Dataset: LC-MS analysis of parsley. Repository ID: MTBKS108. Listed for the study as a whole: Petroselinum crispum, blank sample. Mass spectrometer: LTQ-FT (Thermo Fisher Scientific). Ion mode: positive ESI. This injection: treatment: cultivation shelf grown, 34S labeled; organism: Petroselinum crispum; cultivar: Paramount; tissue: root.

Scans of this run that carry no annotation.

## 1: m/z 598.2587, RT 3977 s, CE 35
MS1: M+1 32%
580.468=5
566.164=100
523.435=9
491.223=19
469.222=16
437.205=50

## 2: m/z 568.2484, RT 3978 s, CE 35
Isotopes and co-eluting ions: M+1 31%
559.557=5
551.397=17
550.309=64
525.454=9
524.301=34
522.330=7
494.513=5
493.220=5
475.312=7
440.268=4
439.210=16
422.421=5
421.249=21
406.385=7
404.269=4
403.225=10
327.087=6
326.035=83
318.274=4
309.143=9
308.088=100
290.161=11
277.249=5
181.083=5
178.981=22

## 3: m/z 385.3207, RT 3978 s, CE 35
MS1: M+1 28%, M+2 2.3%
327.319=70
326.335=100
189.098=6
188.096=18
176.077=7

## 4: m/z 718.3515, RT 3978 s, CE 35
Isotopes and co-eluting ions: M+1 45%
643.443=5
589.471=6
571.416=100
409.344=5

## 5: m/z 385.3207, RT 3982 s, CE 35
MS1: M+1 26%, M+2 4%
326.328=100
188.085=12
176.127=5

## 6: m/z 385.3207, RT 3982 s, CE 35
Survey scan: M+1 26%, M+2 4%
327.322=28
326.300=100
188.086=15
176.114=6

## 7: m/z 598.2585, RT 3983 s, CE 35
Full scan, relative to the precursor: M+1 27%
580.454=10
566.247=100
523.322=8
491.283=16
469.188=18
437.211=52

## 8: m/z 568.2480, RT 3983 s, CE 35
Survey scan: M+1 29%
559.527=5
551.359=17
550.318=58
525.384=8
524.379=35
493.301=6
475.397=5
439.121=19
422.311=5
421.316=24
406.186=7
403.267=10
327.146=5
326.067=82
318.269=5
309.133=8
308.068=100
290.132=9
178.985=18

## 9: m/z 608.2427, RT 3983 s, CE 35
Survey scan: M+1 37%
590.379=7
533.258=100
532.186=4
505.394=8

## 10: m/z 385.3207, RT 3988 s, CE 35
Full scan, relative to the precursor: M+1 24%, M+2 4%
326.300=100
188.145=13
176.085=5

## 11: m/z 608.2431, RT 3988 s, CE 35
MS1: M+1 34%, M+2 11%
590.382=8
533.216=100
532.541=15
505.224=14

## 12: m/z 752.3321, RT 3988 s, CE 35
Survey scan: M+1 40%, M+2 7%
623.435=11
605.356=100
477.412=6
